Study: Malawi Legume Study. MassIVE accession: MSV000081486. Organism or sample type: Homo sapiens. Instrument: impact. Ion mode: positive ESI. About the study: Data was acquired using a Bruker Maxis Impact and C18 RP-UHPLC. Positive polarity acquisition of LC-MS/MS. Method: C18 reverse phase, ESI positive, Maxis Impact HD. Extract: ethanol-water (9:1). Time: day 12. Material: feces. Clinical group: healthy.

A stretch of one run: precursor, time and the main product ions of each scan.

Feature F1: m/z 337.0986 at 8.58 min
- 123.0862 <100>
- 154.0659 <77>
- 131.0704 <64>
- 114.1268 <51>
- 204.9943 <51>
- 97.0548 <46>
- 321.3211 <44>

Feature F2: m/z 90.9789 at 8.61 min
- 89.0028 <100>
- 88.5054 <68>
- 88.0259 <64>

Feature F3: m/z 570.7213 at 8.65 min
- 570.7214 <100>
- 300.2908 <22>
- 284.8179 <19>
- 346.7949 <15>
- 568.5628 <13>
- 466.8238 <11>
- 546.4642 <11>
- 184.8845 <11>
- 200.9413 <10>
- 285.8023 <10>
- 319.0068 <10>
- 546.7719 <9>
- 137.1182 <9>
- 353.7794 <9>
- 517.3248 <9>
- 226.9477 <9>
- 302.8215 <9>
- 235.1248 <9>
- 233.0755 <8>
- 354.8029 <7>
- 331.2114 <6>
- 337.0976 <6>
- 409.0562 <6>
- 567.3815 <6>
- 568.5116 <6>
- 115.0719 <6>
- 155.0656 <6>
- 221.0648 <6>
- 291.2078 <6>
- 304.7248 <6>
- 314.1648 <6>
- 414.7919 <6>
- 332.0190 <6>
- 93.0692 <6>
- 389.3107 <6>
- 395.9397 <6>

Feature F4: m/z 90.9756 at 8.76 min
- 88.0042 <100>
- 89.0054 <66>
- 79.0028 <41>
- 77.4537 <25>

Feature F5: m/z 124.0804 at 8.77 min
- 83.0654 <100>

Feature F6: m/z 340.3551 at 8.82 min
- 340.3563 <100>
- 338.1112 <24>
- 338.3410 <10>
- 114.0887 <9>
- 272.9688 <8>
- 284.7794 <8>
- 183.0895 <8>
- 239.1128 <8>
- 337.1449 <8>
- 80.9498 <7>
- 162.9102 <7>
- 200.2017 <7>
- 203.0513 <7>
- 293.1370 <6>
- 144.0800 <5>

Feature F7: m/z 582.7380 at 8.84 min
- 82.9478 <100>
- 225.0984 <80>
- 346.7793 <77>
- 302.2100 <66>
- 579.6807 <64>
- 343.7769 <61>
- 545.2905 <59>
- 342.7708 <57>
- 555.8770 <57>
- 564.5902 <55>
- 215.1305 <54>
- 570.3413 <54>
- 117.0898 <50>
- 162.9102 <50>
- 185.8934 <50>
- 297.1857 <50>
- 244.8369 <46>
- 280.2892 <46>
- 310.9268 <46>
- 378.9125 <46>
- 418.8998 <46>
- 248.8554 <45>
- 262.8359 <45>
- 559.3608 <45>
- 566.5215 <45>
- 580.5714 <45>
- 80.9497 <43>
- 208.9051 <43>
- 370.9429 <41>
- 388.8505 <41>
- 516.3428 <41>
- 522.1320 <41>
- 542.9976 <39>

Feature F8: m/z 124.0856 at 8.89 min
- 124.0868 <100>
- 115.9685 <4>
- 116.9753 <1>
- 108.0836 <1>
- 101.9505 <1>

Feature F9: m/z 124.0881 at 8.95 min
- 124.0867 <100>
- 84.0467 <2>
- 83.0622 <1>

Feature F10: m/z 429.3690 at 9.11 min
- 429.3674 <100>
- 165.0901 <51>
- 226.9467 <42>
- 90.9779 <38>
- 427.3048 <19>
- 191.1065 <15>
- 149.0947 <13>
- 411.3610 <11>
- 163.1101 <9>
- 258.8839 <8>
- 158.9626 <8>
- 177.0883 <7>
- 221.1137 <7>
- 80.9491 <6>
- 386.1904 <6>
- 362.9180 <5>
- 228.9652 <5>
- 120.0898 <4>
- 206.1254 <4>
- 259.0627 <4>
- 162.0733 <4>
- 166.0965 <4>
- 219.1366 <4>
- 150.0947 <4>
- 184.8850 <4>
- 218.1163 <4>
- 261.1727 <4>
- 99.1182 <4>
- 145.1006 <4>
- 192.8954 <4>
- 414.2983 <4>
- 192.2426 <4>
- 229.1605 <3>
- 233.1352 <3>
- 345.2625 <3>
- 387.2931 <3>

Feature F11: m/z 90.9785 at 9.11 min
- 89.0048 <100>
- 90.9796 <48>
- 88.5057 <37>

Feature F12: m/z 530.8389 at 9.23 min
- 226.9496 <100>
- 190.9005 <22>
- 158.9650 <15>
- 90.9789 <7>
- 364.9123 <5>
- 191.9011 <5>
- 183.1273 <4>
- 334.8865 <4>
- 177.1121 <4>
- 185.0465 <4>
- 233.0262 <4>
- 234.0180 <4>
- 362.9327 <4>
- 120.9820 <4>
- 187.1392 <4>
- 201.1575 <4>
- 444.3819 <4>
- 155.0857 <4>
- 229.1541 <4>
- 379.9118 <4>
- 200.1541 <3>
- 284.8189 <3>
- 171.1142 <3>
- 334.3814 <3>
- 462.2879 <3>
- 484.2231 <3>
- 170.0318 <3>
- 121.1009 <3>
- 243.9368 <3>
- 486.9875 <3>
- 239.1756 <3>
- 285.8035 <3>
- 383.1808 <3>
- 414.7831 <3>
- 462.8638 <3>
- 269.8664 <3>

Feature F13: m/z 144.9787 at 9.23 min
- 121.9658 <100>
- 144.9800 <18>
- 123.9660 <10>
- 131.9617 <8>
- 122.9697 <4>

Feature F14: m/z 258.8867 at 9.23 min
- 90.9779 <100>
- 212.0682 <10>
- 155.0500 <9>
- 190.0514 <7>
- 173.1217 <6>
- 91.9776 <6>
- 223.2771 <6>
- 85.1034 <5>
- 132.9840 <5>

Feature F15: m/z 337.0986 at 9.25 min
- 337.1022 <100>
- 335.2160 <10>
- 83.0865 <9>
- 277.2872 <8>
- 196.2043 <8>
- 132.9865 <7>
- 264.1562 <7>
- 296.1549 <7>
- 152.0097 <5>
- 237.1056 <5>

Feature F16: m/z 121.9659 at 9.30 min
- 121.9654 <100>
- 109.0131 <30>
- 94.0644 <28>

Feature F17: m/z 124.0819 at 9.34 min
- 83.0639 <100>
- 84.0445 <42>
- 107.0843 <36>

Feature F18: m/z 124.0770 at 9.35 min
- 119.9389 <100>
- 107.0632 <96>
- 115.9615 <74>
- 84.8681 <63>

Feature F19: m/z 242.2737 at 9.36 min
- 184.8940 <100>
- 91.9839 <67>
- 198.9571 <40>
- 106.9527 <38>
- 99.1133 <34>
- 162.1252 <34>
- 201.1256 <34>
- 233.9409 <34>
- 85.1032 <33>

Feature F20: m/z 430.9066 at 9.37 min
- 226.9499 <100>
- 90.9778 <41>
- 429.3200 <16>
- 429.2787 <14>
- 429.3661 <14>
- 158.9664 <14>
- 184.8851 <10>
- 159.9670 <8>
- 362.9318 <8>
- 250.8864 <7>
- 124.1248 <7>
- 320.8561 <5>
- 380.9737 <5>
- 135.0053 <5>
- 397.2910 <5>
- 228.9563 <5>
- 129.9861 <5>
- 182.8932 <5>
- 264.1561 <5>
- 388.8370 <5>
- 383.9387 <4>
- 245.0663 <4>
- 252.8708 <4>
- 326.9571 <4>
- 371.1532 <4>
- 175.0827 <4>
- 294.9319 <4>
- 383.3570 <4>
- 173.1323 <4>
- 429.0185 <4>
- 202.0685 <4>
- 159.0655 <3>
- 279.1541 <3>

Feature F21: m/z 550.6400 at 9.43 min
- 298.3464 <100>
- 536.5002 <61>
- 518.5000 <29>
- 264.2680 <28>
- 216.9155 <26>
- 133.1007 <23>
- 158.9609 <21>
- 80.9514 <20>
- 440.9247 <19>
- 390.0982 <18>
- 508.8633 <18>
- 252.2693 <16>
- 147.1220 <15>
- 344.7692 <15>
- 548.4024 <15>
- 123.1159 <15>
- 165.1159 <15>
- 311.9259 <15>
- 191.1368 <14>
- 306.9349 <14>
- 335.1880 <14>
- 345.0033 <14>
- 380.9861 <14>
- 149.1348 <13>
- 367.7291 <12>
- 175.9518 <12>
- 352.1709 <12>
- 434.7279 <12>
- 504.7707 <12>
- 525.9734 <12>
- 90.9789 <11>
- 184.8828 <11>
- 216.8740 <11>
- 226.9283 <11>
- 245.1087 <11>
- 323.1307 <11>

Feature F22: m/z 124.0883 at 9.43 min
- 124.0869 <100>
- 83.0614 <2>
- 115.9639 <1>
- 94.0593 <1>
- 84.0574 <1>

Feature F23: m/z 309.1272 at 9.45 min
- 309.1274 <100>
- 184.8845 <15>
- 251.0048 <6>
- 90.9726 <6>
- 190.9000 <5>
- 202.8954 <5>
- 125.0703 <5>
- 154.9887 <5>
- 170.1521 <5>
- 223.0128 <5>
- 236.2420 <5>
- 284.0713 <5>

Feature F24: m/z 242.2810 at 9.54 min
- 242.2818 <100>
- 107.9675 <14>
- 240.2614 <7>
- 184.9792 <7>
- 83.0877 <7>
- 106.9512 <5>
- 185.0749 <5>
- 226.1801 <4>

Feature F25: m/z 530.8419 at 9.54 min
- 226.9472 <100>
- 158.9639 <21>
- 90.9755 <17>
- 527.5174 <10>
- 304.0425 <10>
- 324.0957 <9>
- 479.8221 <7>
- 226.9035 <7>
- 392.0358 <7>
- 310.7913 <6>
- 450.3563 <6>
- 228.9500 <6>
- 445.0105 <6>
- 464.9438 <6>
- 261.1422 <6>
- 135.0057 <5>
- 135.1190 <5>
- 274.8072 <5>
- 283.1382 <5>
- 80.9495 <5>
- 352.8017 <5>
- 363.9348 <5>
- 530.8361 <5>
- 147.1038 <5>
- 252.1536 <5>
- 279.1207 <5>
- 397.0208 <5>
- 508.9747 <5>
- 293.1974 <5>
- 475.0165 <5>
- 192.9037 <5>
- 223.0961 <5>
- 230.9897 <5>
- 141.0671 <4>
- 187.1484 <4>
- 191.0221 <4>

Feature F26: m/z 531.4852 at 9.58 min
- 531.4865 <100>
- 226.9506 <83>
- 90.9773 <23>
- 158.9639 <11>
- 362.9264 <10>
- 444.3729 <8>
- 133.1010 <8>
- 465.2404 <6>
- 200.9552 <6>
- 226.8749 <5>
- 227.9576 <5>
- 321.2565 <5>
- 476.7575 <4>
- 510.9319 <4>
- 268.9559 <4>
- 208.1277 <4>
- 131.0881 <4>
- 137.1330 <4>
- 182.1014 <4>
- 361.3685 <3>
- 470.0255 <3>
- 252.8732 <3>
- 340.1740 <3>
- 490.9939 <3>
- 158.1122 <3>
- 274.1674 <3>
- 320.2509 <3>
- 346.8009 <3>
- 464.9951 <3>
- 119.0844 <3>
- 185.1364 <3>
- 461.0208 <3>
- 464.9494 <3>
- 528.9947 <3>
- 529.3035 <3>
- 529.4741 <3>

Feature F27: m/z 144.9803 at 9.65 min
- 121.9657 <100>
- 144.9818 <29>
- 131.9613 <12>
- 122.9694 <6>
- 123.9637 <6>
- 103.9557 <3>

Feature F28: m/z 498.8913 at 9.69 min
- 226.9497 <100>
- 158.9618 <32>
- 362.9309 <19>
- 90.9798 <11>
- 250.8874 <10>
- 257.1143 <9>
- 260.0273 <8>
- 457.2493 <8>
- 170.0307 <8>
- 379.1874 <8>
- 184.8837 <8>
- 387.9851 <8>
- 101.0720 <7>
- 388.9502 <7>
- 430.9215 <7>
- 415.2435 <7>
- 423.1753 <7>
- 172.1702 <6>
- 140.0705 <6>
- 223.1401 <6>
- 284.8253 <6>
- 433.0133 <6>
- 496.8311 <6>
- 82.9469 <5>
- 227.9506 <5>
- 216.9178 <5>
- 226.1080 <5>
- 399.2371 <5>
- 296.9296 <5>
- 296.9953 <5>
- 496.3198 <5>
- 206.8925 <5>
- 176.0324 <4>
- 432.9177 <4>
- 111.1135 <4>
- 228.2168 <4>

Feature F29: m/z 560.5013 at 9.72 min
- 560.4988 <100>
- 158.9629 <44>
- 90.9777 <25>
- 226.9473 <23>
- 221.9271 <9>
- 134.9983 <9>
- 285.8171 <9>
- 310.3088 <9>
- 354.8830 <8>
- 256.8694 <7>
- 344.7853 <7>
- 154.9692 <7>
- 184.8858 <7>
- 326.8961 <7>
- 377.0053 <6>
- 281.2645 <6>
- 353.7986 <6>
- 216.9232 <6>
- 228.9456 <6>
- 290.8509 <6>
- 497.0266 <6>
- 230.9934 <5>
- 326.8565 <5>
- 347.3350 <5>
- 191.0394 <5>
- 489.7672 <5>
- 557.0267 <5>
- 446.7103 <5>
- 87.9793 <4>
- 282.2840 <4>
- 394.9843 <4>

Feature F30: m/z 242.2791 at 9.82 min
- 85.1012 <100>
- 107.9667 <98>
- 175.0324 <29>
- 227.0824 <27>
- 99.1119 <26>
- 147.0020 <26>
- 107.9381 <23>
- 175.9572 <21>
- 184.9003 <21>
- 125.9708 <15>

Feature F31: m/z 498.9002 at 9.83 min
- 226.9495 <100>
- 158.9622 <30>
- 90.9773 <16>
- 362.9255 <12>
- 294.9540 <8>
- 184.8903 <7>
- 252.8731 <7>
- 132.9968 <7>
- 122.9870 <6>
- 301.0068 <6>
- 117.0336 <5>
- 204.9868 <5>
- 162.9987 <5>
- 92.9817 <4>
- 226.9147 <4>
- 290.9577 <4>
- 458.1376 <4>
- 292.9642 <4>
- 320.8794 <4>
- 496.2634 <4>
- 159.9663 <3>
- 191.9025 <3>
- 195.0108 <3>
- 296.8618 <3>
- 429.3187 <3>
- 496.5032 <3>
- 243.2931 <3>
- 184.9834 <3>
- 276.8316 <3>
- 399.2354 <3>
- 441.1907 <3>
- 457.2726 <3>
- 461.0023 <3>
- 208.9061 <3>
- 268.9268 <3>
- 478.3727 <3>

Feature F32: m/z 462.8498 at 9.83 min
- 226.9499 <100>
- 158.9631 <45>
- 90.9779 <34>
- 326.8751 <6>
- 341.0009 <5>
- 159.9607 <5>
- 294.9386 <5>
- 461.2849 <5>
- 393.0255 <4>
- 216.9250 <4>
- 227.9569 <4>
- 416.8495 <4>
- 451.8225 <4>
- 320.2372 <4>
- 236.9910 <3>
- 364.3230 <3>
- 443.2984 <3>
- 258.9493 <3>
- 320.9192 <3>
- 325.7995 <3>
- 395.0470 <3>
- 256.9170 <3>
- 296.8566 <3>
- 326.8488 <3>
- 112.0027 <3>
- 145.9937 <3>
- 226.9037 <3>
- 283.9756 <3>
- 176.8964 <3>
- 247.1704 <3>
- 257.9558 <3>
- 393.2213 <3>
- 161.0134 <2>
- 346.7853 <2>
- 295.9402 <2>
- 373.1623 <2>

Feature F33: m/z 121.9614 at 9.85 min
- 97.9504 <100>
- 94.0669 <71>

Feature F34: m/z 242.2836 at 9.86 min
- 242.2820 <100>
- 135.1784 <9>
- 186.1537 <7>
- 186.0950 <6>
- 203.0952 <6>
- 113.1321 <5>
- 172.9845 <5>
- 176.0399 <5>
- 184.9754 <5>
- 217.1524 <5>
- 90.9766 <4>

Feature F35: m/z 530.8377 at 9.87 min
- 226.9493 <100>
- 158.9622 <37>
- 90.9775 <9>
- 120.9863 <7>
- 465.2233 <5>
- 184.9820 <4>
- 362.9381 <3>
- 402.8380 <3>
- 85.1058 <3>
- 244.9718 <3>
- 280.9835 <3>
- 317.1287 <3>
- 394.8770 <3>
- 485.3055 <3>
- 283.2548 <3>
- 464.9137 <3>
- 263.1227 <3>
- 396.8779 <3>
- 132.9911 <2>
- 184.8905 <2>
- 298.9288 <2>
- 222.9762 <2>
- 258.9462 <2>
- 483.8186 <2>
- 140.0634 <2>
- 236.9632 <2>
- 308.9002 <2>
- 362.9043 <2>
- 368.9488 <2>
- 528.3054 <2>
- 117.9601 <2>
- 228.8016 <2>
- 269.0381 <2>
- 310.8357 <2>
- 364.1015 <2>

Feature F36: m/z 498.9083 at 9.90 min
- 226.9509 <100>
- 158.9653 <36>
- 90.9767 <30>
- 294.9376 <13>
- 184.8810 <10>
- 227.9518 <10>
- 162.9957 <9>
- 362.9293 <9>
- 318.8662 <9>
- 467.4557 <8>
- 226.8477 <8>
- 430.9143 <7>
- 365.1302 <7>
- 472.9558 <7>
- 269.8605 <7>
- 284.0374 <7>
- 201.8808 <6>
- 294.9651 <6>
- 219.0555 <5>
- 292.1726 <5>
- 317.0741 <5>
- 497.1990 <5>
- 365.0077 <5>
- 211.0622 <5>
- 309.9536 <5>
- 496.3343 <5>
- 195.9754 <5>
- 327.8823 <5>
- 363.9351 <5>
- 101.0701 <4>
- 121.0107 <4>
- 190.9663 <4>
- 361.0018 <4>
- 386.8608 <4>
- 363.1748 <4>
- 158.9296 <4>

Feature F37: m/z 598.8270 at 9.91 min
- 226.9488 <100>
- 158.9624 <32>
- 90.9783 <27>
- 362.9266 <17>
- 227.9557 <16>
- 430.9189 <15>
- 294.9376 <8>
- 352.8051 <7>
- 596.4081 <6>
- 119.0843 <6>
- 214.9581 <6>
- 312.3242 <6>
- 561.0279 <5>
- 355.8135 <5>
- 394.9304 <5>
- 325.2025 <5>
- 276.0006 <5>
- 258.0051 <4>
- 464.9985 <4>
- 120.9906 <4>
- 280.9790 <4>
- 365.1478 <4>
- 226.8951 <4>
- 463.1563 <4>
- 283.1465 <4>
- 292.9590 <4>
- 348.2489 <4>
- 519.3115 <4>
- 532.9431 <4>
- 328.8928 <4>
- 549.9424 <4>
- 256.9691 <3>
- 284.9077 <3>
- 322.8792 <3>
- 557.8053 <3>
- 563.0086 <3>

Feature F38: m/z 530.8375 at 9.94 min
- 226.9500 <100>
- 158.9652 <20>
- 227.9537 <9>
- 90.9795 <7>
- 362.9247 <5>
- 256.9607 <4>
- 228.9609 <3>
- 336.9383 <3>
- 466.9863 <3>
- 528.4461 <2>
- 194.1316 <2>
- 226.9028 <2>

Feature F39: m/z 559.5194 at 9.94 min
- 559.5197 <100>
- 226.9498 <72>
- 158.9650 <58>
- 352.9006 <24>
- 90.9808 <22>
- 120.9889 <15>
- 322.9715 <12>
- 284.9258 <10>
- 288.1487 <10>
- 354.8058 <10>
- 184.8879 <10>
- 353.0332 <10>
- 320.9469 <9>
- 282.9933 <9>
- 557.4375 <8>
- 214.9781 <8>
- 312.3265 <8>
- 362.9166 <7>
- 425.1447 <7>
- 463.9784 <7>
- 190.0198 <7>
- 199.9855 <7>
- 286.8039 <7>
- 538.5159 <7>
- 539.7828 <7>
- 354.9001 <6>
- 492.8903 <6>
- 223.9760 <6>
- 252.9614 <6>
- 259.9852 <6>
- 288.9356 <6>
- 255.0798 <6>
- 354.9749 <6>
- 482.2301 <6>
- 150.9314 <6>
- 227.9575 <6>

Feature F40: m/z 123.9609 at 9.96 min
- 83.0641 <100>
- 100.9372 <27>
- 122.0705 <27>
